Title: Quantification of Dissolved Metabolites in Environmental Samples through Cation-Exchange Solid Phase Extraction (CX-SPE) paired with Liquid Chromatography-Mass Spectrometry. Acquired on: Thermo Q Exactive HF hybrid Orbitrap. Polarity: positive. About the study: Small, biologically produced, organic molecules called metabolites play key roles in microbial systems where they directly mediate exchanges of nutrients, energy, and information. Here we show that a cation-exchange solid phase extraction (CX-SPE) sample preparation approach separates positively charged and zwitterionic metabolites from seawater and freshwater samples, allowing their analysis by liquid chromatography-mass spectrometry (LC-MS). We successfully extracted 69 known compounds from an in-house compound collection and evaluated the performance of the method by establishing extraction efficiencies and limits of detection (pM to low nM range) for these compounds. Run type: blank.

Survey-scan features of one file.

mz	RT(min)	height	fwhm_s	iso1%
106.066	3.03	2.1e4	10	-
210.185	3.03	1.9e4	4	-
294.033	3.04	4.1e4	150	-
95.050	3.04	2.6e4	22	-
121.059	3.06	7.7e4	16	-
148.097	3.06	4.5e4	22	-
178.109	3.06	2.6e4	17	-
512.504	3.06	2.6e4	61	-
153.077	3.06	2.3e4	32	-
108.056	3.06	2.0e4	15	-
141.102	3.06	1.9e4	11	-
258.170	3.06	1.6e4	7	-
388.197	3.06	1.5e4	7	-
105.045	3.08	1.2e5	20	-
406.203	3.08	2.2e4	12	-
244.118	3.08	2.1e4	25	-
105.074	3.08	2.1e4	25	-
184.097	3.08	1.8e4	8	-
182.118	3.08	1.7e4	8	-
161.096	3.09	2.2e4	16	-
164.107	3.09	2.1e4	30	-
370.234	3.09	2.1e4	16	-
536.165	3.09	2.0e4	12	-
246.134	3.09	1.8e4	7	-
344.228	3.09	1.7e4	11	-
158.097	3.11	3.0e4	155	-
355.102	3.11	2.7e4	49	-
227.282	3.11	2.4e4	12	-
345.181	3.11	2.3e4	8	-
150.091	3.11	2.2e4	25	-
238.061	3.11	2.1e4	21	-
101.108	3.11	2.1e4	29	-
150.055	3.11	2.0e4	17	-
143.118	3.11	2.0e4	8	-
218.211	3.11	2.0e4	13	-
197.082	3.11	1.9e4	8	-
438.179	3.11	1.7e4	5	-
261.160	3.11	1.7e4	10	-
131.075	3.12	6.8e4	14	-
371.092	3.12	3.4e4	78	-
506.040	3.12	2.8e4	60	-
141.066	3.12	2.7e4	41	-
358.162	3.12	2.6e4	32	-
123.081	3.12	2.6e4	144	-
151.033	3.12	2.3e4	44	-
403.234	3.12	2.1e4	10	-
86.097	3.12	1.9e4	12	-
196.170	3.12	1.7e4	9	-
175.039	3.14	9.7e4	16	-
484.058	3.14	3.1e4	57	-
97.065	3.14	2.7e4	110	-
663.454	3.14	2.4e4	7	-
474.145	3.14	2.2e4	6	-
247.166	3.14	2.2e4	29	-
137.082	3.14	1.8e4	10	-
212.901	3.14	1.7e4	10	-
115.123	3.15	2.7e4	167	-
443.032	3.15	2.0e4	17	-
279.159	3.17	2.3e4	6	-
302.138	3.17	2.2e4	14	-
237.077	3.17	2.2e4	7	-
281.150	3.17	1.9e4	5	-
294.952	3.18	5.6e4	216	-
126.078	3.18	3.9e4	25	-
155.087	3.18	2.7e4	153	-
268.155	3.18	2.5e4	80	-
109.102	3.18	2.0e4	18	-
421.233	3.18	1.8e4	4	-
251.223	3.18	1.5e4	15	-
136.971	3.20	2.2e4	8	-
145.097	3.20	2.0e4	11	-
294.134	3.22	2.0e4	20	-
85.040	3.22	1.8e4	17	-
166.050	3.23	2.0e4	38	-
155.045	3.25	6.9e4	13	-
258.243	3.25	2.1e4	10	-
318.300	3.25	2.0e4	9	-
452.322	3.25	1.9e4	18	-
244.264	3.25	1.9e4	8	-
96.058	3.26	2.1e4	28	-
61.062	3.26	2.1e4	38	-
177.113	3.26	1.6e4	8	-
122.024	3.28	1.1e5	13	-
137.035	3.28	6.4e4	16	-
252.138	3.28	2.5e4	38	-
164.107	3.28	2.5e4	59	-
224.100	3.28	2.0e4	14	-
210.185	3.28	1.8e4	9	-
180.113	3.28	1.7e4	16	-
141.102	3.28	1.6e4	9	-
140.034	3.29	9.7e4	15	-
125.043	3.29	4.9e4	43	-
144.928	3.29	2.5e4	96	-
136.051	3.29	2.4e4	18	-
366.211	3.29	2.4e4	49	-
208.170	3.29	2.2e4	34	-
173.092	3.29	2.0e4	25	-
138.969	3.29	2.0e4	16	-
108.056	3.29	1.9e4	6	-
163.087	3.29	1.7e4	6	-
184.097	3.29	1.7e4	9	-
474.145	3.31	2.0e4	12	-
167.082	3.31	1.8e4	10	-
152.118	3.31	1.7e4	9	-
124.112	3.31	1.6e4	12	-
411.261	3.32	2.4e4	16	-
182.081	3.32	2.2e4	12	-
212.901	3.32	2.1e4	25	-
259.166	3.32	1.8e4	10	-
216.095	3.34	2.7e4	133	-
234.185	3.34	1.8e4	8	-
141.113	3.34	1.7e4	11	-
302.139	3.34	1.7e4	22	-
304.175	3.34	1.6e4	14	-
105.045	3.36	1.2e5	5	-
213.094	3.36	1.2e5	11	-
174.066	3.36	3.6e4	25	-
155.081	3.36	2.8e4	48	-
227.278	3.36	2.4e4	21	-
132.056	3.36	2.0e4	16	-
245.079	3.36	1.8e4	12	-
273.147	3.36	1.8e4	12	-
289.249	3.36	1.6e4	7	-
410.374	3.36	1.6e4	10	-
185.129	3.37	1.8e4	5	-
178.986	3.37	1.7e4	4	-
78.956	3.39	2.3e4	105	-
163.062	3.39	1.8e4	21	-
122.043	3.39	1.6e4	16	-
461.139	3.40	2.1e4	9	-
209.129	3.40	1.9e4	11	-
300.202	3.40	1.7e4	8	-
105.045	3.42	1.2e5	7	-
198.149	3.42	2.4e4	92	-
345.181	3.42	2.2e4	16	-
371.327	3.42	2.1e4	7	-
175.098	3.42	2.0e4	16	-
171.055	3.43	1.4e5	22	-
110.060	3.43	1.2e5	25	-
255.112	3.43	6.1e4	10	-
442.275	3.43	4.9e4	89	-
109.102	3.43	2.2e4	7	-
216.124	3.43	2.0e4	20	-
406.057	3.43	1.6e4	12	-
269.035	3.45	8.2e4	174	-
313.996	3.45	4.8e4	155	-
369.101	3.45	2.4e4	8	-
158.118	3.45	2.2e4	27	-
328.202	3.45	1.7e4	7	-
245.096	3.45	1.6e4	8	-
354.337	3.45	1.5e4	7	-
150.113	3.47	1.4e5	17	-
324.077	3.47	4.7e4	58	-
381.110	3.47	2.6e4	15	-
412.993	3.47	2.4e4	23	-
154.098	3.47	2.3e4	57	-
182.970	3.47	2.2e4	7	-
299.160	3.47	2.0e4	7	-
403.234	3.47	1.9e4	10	-
663.453	3.47	1.8e4	11	-
220.169	3.47	1.6e4	15	-
168.102	3.47	1.6e4	7	-
140.118	3.48	2.3e4	126	-
217.107	3.48	2.2e4	11	-
225.123	3.48	2.0e4	11	-
144.081	3.48	1.7e4	14	-
73.065	3.48	1.7e4	10	-
153.066	3.50	4.3e4	25	-
382.201	3.50	1.9e4	7	-
82.066	3.50	1.9e4	7	-
149.060	3.50	1.8e4	20	-
119.086	3.50	1.6e4	8	-
112.062	3.51	2.9e4	13	-
88.022	3.51	2.4e4	10	-
244.118	3.51	2.0e4	13	-
110.080	3.51	1.9e4	8	-
344.228	3.51	1.8e4	8	-
141.102	3.51	1.8e4	8	-
121.053	3.53	5.7e4	15	-
550.709	3.53	3.1e4	7	-
195.113	3.53	2.9e4	12	-
226.108	3.53	2.5e4	115	-
108.045	3.53	2.1e4	5	-
281.150	3.53	2.0e4	7	-
141.113	3.53	1.9e4	15	-
161.096	3.53	1.8e4	10	-
316.175	3.53	1.7e4	7	-
130.006	3.54	6.0e4	14	-
100.087	3.54	2.4e4	85	-
445.667	3.54	2.4e4	21	-
108.056	3.54	2.3e4	31	-
135.067	3.54	2.1e4	8	-
186.113	3.54	1.9e4	13	-
132.003	3.54	1.9e4	11	-
121.076	3.54	1.8e4	29	-
416.215	3.54	1.7e4	15	-
237.077	3.54	1.6e4	10	-
95.050	3.56	2.5e4	53	-
244.264	3.56	1.9e4	17	-
121.051	3.56	1.9e4	19	-
